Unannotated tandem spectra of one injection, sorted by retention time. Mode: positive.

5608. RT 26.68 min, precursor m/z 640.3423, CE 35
    268.193   117
    429.289   365
    460.379   378
    477.306   210
    478.250   469
    496.313   122
    586.246   362
    604.236   436
    613.182   552
    622.290   1000

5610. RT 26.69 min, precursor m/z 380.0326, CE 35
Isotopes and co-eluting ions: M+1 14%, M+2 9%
    311.977   1000

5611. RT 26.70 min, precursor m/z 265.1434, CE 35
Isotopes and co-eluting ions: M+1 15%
    201.167   67
    202.131   155
    205.202   103
    209.128   80
    219.116   97
    229.154   70
    237.163   48
    238.019   176
    247.148   1000
    248.077   63

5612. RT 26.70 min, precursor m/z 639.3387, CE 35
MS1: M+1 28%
    211.217   103
    267.230   177
    411.250   120
    459.311   421
    477.256   622
    495.338   303
    567.128   123
    585.372   271
    603.463   398
    621.288   1000

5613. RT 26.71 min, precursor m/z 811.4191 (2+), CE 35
    666.255   104
    680.243   513
    680.964   180
    722.837   147
    736.771   1000
    737.474   322
    788.498   234
    1066.455   95
    1164.570   105
    1165.526   201

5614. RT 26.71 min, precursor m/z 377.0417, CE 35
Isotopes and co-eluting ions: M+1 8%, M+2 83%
    308.049   349
    308.969   1000

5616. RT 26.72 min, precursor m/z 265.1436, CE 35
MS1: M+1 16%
    111.063   53
    201.124   98
    202.114   94
    205.245   105
    208.878   64
    219.246   87
    223.040   115
    238.038   256
    247.211   1000
    251.000   83

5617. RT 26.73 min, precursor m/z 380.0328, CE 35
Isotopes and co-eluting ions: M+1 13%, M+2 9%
    311.935   1000

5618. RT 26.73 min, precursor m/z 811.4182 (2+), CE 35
    666.214   174
    680.202   503
    680.906   259
    722.815   148
    736.781   1000
    737.564   366
    788.567   287
    793.578   119
    1066.462   111
    1165.552   208

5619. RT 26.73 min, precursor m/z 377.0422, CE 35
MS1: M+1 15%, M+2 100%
    307.984   314
    309.067   1000

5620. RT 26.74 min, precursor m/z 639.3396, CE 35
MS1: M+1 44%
    267.208   123
    315.104   168
    427.313   173
    441.360   127
    459.352   255
    477.291   714
    567.330   138
    585.343   214
    603.294   360
    621.128   1000

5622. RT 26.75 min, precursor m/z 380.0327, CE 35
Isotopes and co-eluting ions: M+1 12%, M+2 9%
    311.955   1000

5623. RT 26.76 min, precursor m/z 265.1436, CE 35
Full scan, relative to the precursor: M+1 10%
    194.063   132
    201.183   139
    202.031   221
    209.150   119
    219.127   274
    222.879   101
    229.112   161
    233.285   177
    238.051   489
    247.100   1000

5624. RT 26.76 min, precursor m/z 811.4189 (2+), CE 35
    666.489   134
    680.264   449
    681.095   103
    722.785   138
    736.768   1000
    737.455   339
    788.526   199
    1066.474   85
    1164.479   96
    1165.530   176

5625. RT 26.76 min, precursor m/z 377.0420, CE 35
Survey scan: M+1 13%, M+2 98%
    307.960   292
    308.986   1000

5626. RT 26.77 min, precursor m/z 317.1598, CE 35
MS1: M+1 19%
    97.071   38
    109.067   293
    127.029   286
    154.960   377
    169.003   67
    196.989   179
    211.002   95
    215.088   635
    229.024   712
    299.100   1000

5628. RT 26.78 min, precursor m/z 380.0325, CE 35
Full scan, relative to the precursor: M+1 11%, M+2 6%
    311.910   1000

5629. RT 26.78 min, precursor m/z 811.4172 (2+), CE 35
    666.322   134
    680.256   468
    680.985   149
    723.027   134
    736.816   1000
    737.622   262
    788.491   254
    1164.585   91
    1165.569   220
    1222.558   78

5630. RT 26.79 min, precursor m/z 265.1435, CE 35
    151.180   111
    166.937   84
    202.111   241
    219.083   170
    223.283   78
    229.184   127
    238.032   597
    247.163   1000
    248.246   126
    249.169   86

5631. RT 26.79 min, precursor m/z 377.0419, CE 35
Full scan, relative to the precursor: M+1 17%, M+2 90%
    308.014   308
    308.969   1000

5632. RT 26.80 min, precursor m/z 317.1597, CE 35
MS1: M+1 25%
    109.006   243
    127.131   217
    154.935   215
    169.035   65
    197.080   135
    211.097   110
    215.128   509
    229.056   494
    299.073   1000
    302.095   40

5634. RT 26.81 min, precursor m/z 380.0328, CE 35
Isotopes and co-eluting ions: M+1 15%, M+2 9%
    311.967   1000

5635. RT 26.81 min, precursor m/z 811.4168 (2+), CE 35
    666.278   201
    680.217   601
    680.910   122
    722.805   148
    728.059   95
    736.782   1000
    737.510   382
    788.536   276
    1165.488   201
    1222.546   101

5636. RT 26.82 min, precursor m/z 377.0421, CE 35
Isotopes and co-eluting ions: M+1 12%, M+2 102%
    308.145   430
    309.004   1000

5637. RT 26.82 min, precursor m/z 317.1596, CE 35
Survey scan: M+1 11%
    109.061   251
    127.058   295
    155.037   240
    169.010   107
    197.092   157
    211.105   133
    215.184   508
    229.104   489
    299.130   1000
    302.044   95

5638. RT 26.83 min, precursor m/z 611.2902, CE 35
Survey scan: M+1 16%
    195.075   114
    367.214   114
    397.259   292
    398.327   678
    399.289   792
    437.186   110
    448.222   190
    449.268   695
    450.258   1000
    579.230   417

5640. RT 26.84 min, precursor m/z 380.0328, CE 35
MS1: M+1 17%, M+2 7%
    311.960   1000

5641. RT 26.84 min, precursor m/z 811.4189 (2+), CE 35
    666.228   84
    680.240   418
    680.981   164
    722.973   121
    736.936   1000
    788.333   126
    789.086   88
    793.636   82
    1165.513   148
    1222.442   63

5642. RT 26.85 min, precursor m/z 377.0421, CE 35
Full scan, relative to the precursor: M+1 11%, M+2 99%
    308.007   290
    308.971   1000

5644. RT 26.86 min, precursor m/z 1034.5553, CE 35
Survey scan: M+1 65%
    398.351   37
    416.458   76
    578.454   44
    872.497   24
    902.469   61
    1016.490   1000
    1017.539   24

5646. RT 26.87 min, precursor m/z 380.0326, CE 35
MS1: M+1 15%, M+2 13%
    311.971   1000

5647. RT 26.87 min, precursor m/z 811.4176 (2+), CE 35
    666.243   136
    680.231   514
    680.998   140
    722.943   175
    736.765   1000
    737.462   378
    788.339   202
    789.094   114
    793.556   92
    1165.607   205

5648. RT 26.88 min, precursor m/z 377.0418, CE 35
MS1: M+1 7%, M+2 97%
    307.973   316
    308.970   1000

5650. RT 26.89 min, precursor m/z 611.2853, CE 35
    194.991   146
    367.268   126
    397.185   354
    398.221   579
    399.219   891
    437.281   121
    448.334   206
    449.275   680
    450.208   1000
    579.321   496

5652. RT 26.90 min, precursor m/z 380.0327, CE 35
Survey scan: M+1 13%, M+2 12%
    311.907   1000

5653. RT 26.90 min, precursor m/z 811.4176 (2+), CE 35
    666.255   159
    680.238   468
    680.985   182
    722.755   118
    736.317   139
    737.003   1000
    788.361   138
    789.024   107
    793.485   106
    1165.579   167

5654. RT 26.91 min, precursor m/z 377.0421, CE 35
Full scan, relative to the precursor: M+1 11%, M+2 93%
    308.144   370
    309.034   1000

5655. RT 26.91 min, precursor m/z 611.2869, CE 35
    195.240   155
    367.295   130
    397.307   362
    398.278   655
    399.229   920
    438.257   150
    448.265   224
    449.284   671
    450.255   1000
    579.214   441

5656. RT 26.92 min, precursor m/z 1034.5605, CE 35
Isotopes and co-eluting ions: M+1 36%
    398.350   52
    560.453   26
    578.395   37
    872.467   27
    902.455   70
    1016.515   1000
    1017.620   27

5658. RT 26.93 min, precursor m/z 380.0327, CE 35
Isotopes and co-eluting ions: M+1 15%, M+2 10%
    311.979   1000

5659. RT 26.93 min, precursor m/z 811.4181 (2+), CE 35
    666.252   152
    680.252   633
    680.871   119
    722.827   131
    736.752   1000
    737.546   368
    788.319   164
    789.005   98
    1164.502   117
    1165.471   199

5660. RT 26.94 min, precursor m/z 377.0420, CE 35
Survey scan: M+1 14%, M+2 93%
    307.987   325
    308.970   1000

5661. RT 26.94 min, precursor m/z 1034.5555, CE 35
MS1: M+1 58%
    398.399   30
    416.400   58
    560.401   21
    578.448   34
    872.475   20
    902.558   56
    1016.476   1000
    1017.477   21

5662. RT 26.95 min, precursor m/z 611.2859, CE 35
    195.123   164
    367.217   137
    397.264   333
    398.306   649
    399.303   887
    438.221   136
    448.263   198
    449.275   609
    450.261   1000
    579.250   447

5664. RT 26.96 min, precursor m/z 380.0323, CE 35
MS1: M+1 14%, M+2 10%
    311.934   1000

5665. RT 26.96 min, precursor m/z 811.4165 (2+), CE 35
    666.212   123
    680.240   474
    680.875   105
    723.000   197
    736.836   1000
    737.537   231
    788.376   198
    793.685   101
    1164.564   89
    1165.503   184

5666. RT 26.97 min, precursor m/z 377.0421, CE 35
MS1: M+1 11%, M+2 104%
    308.023   329
    309.011   1000

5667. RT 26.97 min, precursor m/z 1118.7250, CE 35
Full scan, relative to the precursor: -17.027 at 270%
    484.278   191
    681.438   161
    956.438   1000
    960.048   136
    1037.051   246
    1060.743   129
    1081.645   864
    1103.052   135

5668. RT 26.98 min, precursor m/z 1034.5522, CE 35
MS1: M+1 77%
    380.458   23
    398.425   36
    416.401   88
    578.445   64
    872.335   31
    902.518   53
    1016.494   1000
    1017.394   22

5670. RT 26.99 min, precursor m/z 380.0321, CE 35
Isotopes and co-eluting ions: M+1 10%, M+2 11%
    311.966   1000

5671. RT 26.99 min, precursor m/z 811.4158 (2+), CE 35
    666.218   135
    680.252   416
    681.015   152
    723.096   150
    736.301   111
    736.999   1000
    788.472   224
    793.605   84
    1165.537   176
    1222.567   87

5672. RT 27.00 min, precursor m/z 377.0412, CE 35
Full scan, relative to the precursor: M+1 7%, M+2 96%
    307.980   328
    309.045   1000

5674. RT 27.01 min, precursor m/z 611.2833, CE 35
    195.171   139
    367.396   113
    397.212   387
    398.216   595
    399.238   911
    438.156   125
    448.295   209
    449.217   685
    450.216   1000
    579.402   490

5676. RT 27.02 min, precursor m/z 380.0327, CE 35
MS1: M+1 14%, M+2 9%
    311.919   1000

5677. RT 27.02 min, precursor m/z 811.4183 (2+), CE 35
    666.277   179
    680.217   515
    680.950   124
    723.062   115
    736.761   1000
    737.446   286
    788.532   210
    793.613   102
    1066.318   78
    1165.500   173

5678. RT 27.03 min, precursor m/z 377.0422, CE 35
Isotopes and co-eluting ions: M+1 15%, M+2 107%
    308.008   313
    308.995   1000

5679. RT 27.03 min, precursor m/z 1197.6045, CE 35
    569.283   253
    677.718   164
    1034.903   786
    1035.681   611
    1081.142   353
    1105.806   1000

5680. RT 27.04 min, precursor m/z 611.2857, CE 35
    195.066   149
    367.270   105
    397.218   330
    398.276   677
    399.262   856
    438.251   128
    448.275   216
    449.266   650
    450.263   1000
    579.331   397

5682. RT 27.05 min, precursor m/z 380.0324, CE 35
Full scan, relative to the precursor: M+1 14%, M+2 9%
    311.927   1000

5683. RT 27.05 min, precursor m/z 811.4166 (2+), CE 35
    666.205   110
    680.261   355
    680.976   104
    722.839   87
    728.099   65
    736.965   1000
    788.286   126
    794.024   59
    1164.472   58
    1165.500   135

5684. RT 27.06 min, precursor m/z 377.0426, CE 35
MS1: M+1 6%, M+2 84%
    308.004   310
    308.974   1000

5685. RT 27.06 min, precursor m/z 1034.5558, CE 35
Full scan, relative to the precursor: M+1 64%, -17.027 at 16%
    398.354   48
    416.439   69
    560.377   34
    578.480   52
    872.547   21
    902.510   72
    1016.457   1000
    1017.439   22

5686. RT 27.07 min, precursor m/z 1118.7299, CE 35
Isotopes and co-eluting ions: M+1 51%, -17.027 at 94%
    624.207   273
    696.475   804
    703.101   1000
    746.205   524
    773.013   580
    955.758   894
    958.741   301
    1026.580   134
    1038.245   935

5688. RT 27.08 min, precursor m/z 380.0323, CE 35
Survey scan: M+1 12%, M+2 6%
    311.912   1000

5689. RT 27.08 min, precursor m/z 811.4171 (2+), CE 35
    666.606   110
    680.268   406
    680.971   137
    723.010   169
    736.815   1000
    737.548   226
    788.514   225
    1164.621   90
    1165.595   137
    1222.536   102

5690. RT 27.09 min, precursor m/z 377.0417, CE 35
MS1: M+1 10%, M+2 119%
    307.989   328
    308.941   1000

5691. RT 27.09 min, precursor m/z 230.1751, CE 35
    212.127   1000

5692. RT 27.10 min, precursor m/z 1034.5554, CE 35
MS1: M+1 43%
    398.475   45
    416.332   71
    560.438   22
    578.437   41
    872.482   35
    902.407   74
    1016.524   1000
    1017.468   32

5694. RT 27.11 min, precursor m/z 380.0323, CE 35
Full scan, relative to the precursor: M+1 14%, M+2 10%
    311.935   1000

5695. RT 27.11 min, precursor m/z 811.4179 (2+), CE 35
    666.204   136
    680.213   493
    680.996   139
    722.808   111
    728.079   86
    736.752   1000
    737.460   323
    788.305   169
    793.661   120
    1165.478   182

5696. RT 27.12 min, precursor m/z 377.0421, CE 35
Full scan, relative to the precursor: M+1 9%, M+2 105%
    308.006   304
    308.983   1000

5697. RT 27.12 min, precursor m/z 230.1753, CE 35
    212.245   1000

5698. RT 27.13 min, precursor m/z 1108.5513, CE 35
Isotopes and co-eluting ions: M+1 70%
    430.398   237
    490.416   170
    592.427   175
    652.367   239
    814.567   95
    916.417   266
    975.907   124
    976.513   1000
    1048.377   454
    1090.607   166

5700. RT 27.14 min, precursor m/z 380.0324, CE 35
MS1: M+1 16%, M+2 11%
    311.907   1000

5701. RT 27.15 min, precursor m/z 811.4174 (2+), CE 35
    666.207   96
    680.416   462
    722.808   94
    736.936   1000
    788.367   111
    789.065   61
    793.999   71
    1066.469   66
    1164.464   60
    1165.488   149

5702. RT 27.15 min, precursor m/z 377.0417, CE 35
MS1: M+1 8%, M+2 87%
    307.965   305
    308.964   1000

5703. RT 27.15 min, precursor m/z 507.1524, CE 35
    345.102   1000

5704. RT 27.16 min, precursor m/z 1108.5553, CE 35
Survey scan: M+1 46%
    430.399   211
    652.275   143
    814.418   156
    916.378   245
    946.512   104
    958.493   102
    976.330   1000
    1030.522   83
    1048.523   444
    1090.439   294

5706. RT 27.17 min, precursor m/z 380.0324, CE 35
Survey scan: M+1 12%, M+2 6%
    311.963   1000

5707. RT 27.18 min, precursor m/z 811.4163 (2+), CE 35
    666.165   100
    680.249   403
    681.020   150
    722.927   154
    736.949   1000
    788.505   193
    793.553   80
    1066.385   65
    1164.625   94
    1165.540   139

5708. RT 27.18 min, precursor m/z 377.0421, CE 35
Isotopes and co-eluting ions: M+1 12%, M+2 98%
    308.133   378
    309.029   1000

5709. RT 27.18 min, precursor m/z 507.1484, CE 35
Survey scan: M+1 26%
    345.092   1000

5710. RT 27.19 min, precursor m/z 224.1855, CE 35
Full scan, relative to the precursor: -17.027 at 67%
    182.965   265
    190.039   47
    193.165   33
    196.247   51
    197.019   126
    200.884   30
    206.159   109
    207.090   1000
    208.117   698
    210.023   57

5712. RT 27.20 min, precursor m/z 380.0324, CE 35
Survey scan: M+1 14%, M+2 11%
    311.989   1000

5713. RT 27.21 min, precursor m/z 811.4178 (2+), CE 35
    666.209   114
    680.243   438
    681.019   161
    722.772   121
    736.333   116
    737.050   1000
    788.499   196
    1066.482   77
    1164.642   86
    1165.561   149

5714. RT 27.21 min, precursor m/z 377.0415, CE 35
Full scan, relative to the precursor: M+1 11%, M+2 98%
    308.000   300
    309.008   1000

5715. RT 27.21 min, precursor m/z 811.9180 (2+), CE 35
    666.992   137
    680.165   224
    680.842   398
    681.450   109
    723.497   143
    736.634   376
    737.450   1000
    789.021   243
    1165.549   116
    1166.548   167

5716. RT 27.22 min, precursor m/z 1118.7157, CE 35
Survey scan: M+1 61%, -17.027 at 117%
    647.413   494
    662.700   393
    776.412   212
    778.218   368
    911.193   329
    919.984   425
    927.138   209
    957.449   353
    1087.023   1000
    1090.332   369

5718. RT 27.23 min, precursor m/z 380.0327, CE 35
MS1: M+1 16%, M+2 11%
    311.959   1000

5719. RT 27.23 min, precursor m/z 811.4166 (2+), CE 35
    666.211   110
    680.255   440
    681.006   142
    722.741   126
    736.773   1000
    737.466   312
    788.505   233
    793.757   109
    1066.449   83
    1165.573   162

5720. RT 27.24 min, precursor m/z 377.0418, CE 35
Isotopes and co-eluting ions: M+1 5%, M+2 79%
    308.007   282
    308.979   1000

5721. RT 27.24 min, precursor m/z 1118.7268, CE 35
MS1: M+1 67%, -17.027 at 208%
    515.172   234
    713.436   179
    888.325   264
    938.473   312
    956.477   309
    1002.256   328
    1025.955   1000
    1053.643   907
    1058.239   346
    1072.487   196

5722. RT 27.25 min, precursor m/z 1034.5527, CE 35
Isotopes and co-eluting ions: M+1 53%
    398.492   36
    416.396   57
    578.453   48
    872.365   33
    902.567   60
    1016.477   1000
    1017.393   30

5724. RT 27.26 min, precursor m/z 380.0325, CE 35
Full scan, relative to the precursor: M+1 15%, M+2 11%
    311.927   1000

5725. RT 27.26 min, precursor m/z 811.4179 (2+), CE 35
    666.551   113
    680.398   599
    722.970   137
    736.754   1000
    737.435   269
    788.518   236
    1066.454   67
    1164.479   68
    1165.474   180
    1222.520   85

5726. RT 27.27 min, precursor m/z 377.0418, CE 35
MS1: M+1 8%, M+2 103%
    308.006   302
    308.986   1000

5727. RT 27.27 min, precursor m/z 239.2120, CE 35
    85.116   877
    128.084   203
    133.152   112
    155.130   58
    207.041   47
    210.124   96
    210.987   38
    212.056   1000
    221.143   262
    222.236   95

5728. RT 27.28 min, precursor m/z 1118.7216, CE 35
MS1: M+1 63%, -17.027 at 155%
    614.291   611
    673.761   1000
    682.298   349
    711.364   235
    926.164   323
    956.344   354
    996.522   445
    1010.594   196
    1100.100   275
    1100.764   249

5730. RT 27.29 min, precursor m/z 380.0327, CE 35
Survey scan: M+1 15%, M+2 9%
    311.928   1000

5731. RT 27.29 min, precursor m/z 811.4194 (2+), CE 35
    666.458   135
    680.207   541
    680.923   122
    722.826   155
    736.760   1000
    737.450   351
    788.299   174
    793.701   100
    1164.562   84
    1165.543   196

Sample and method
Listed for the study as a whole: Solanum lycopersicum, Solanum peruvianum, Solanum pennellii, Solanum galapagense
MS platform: LTQ-FT (Thermo Fisher Scientific)
Sample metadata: cultivar: LA0716; tissue: fruit; organism: Solanum pennellii
Dataset: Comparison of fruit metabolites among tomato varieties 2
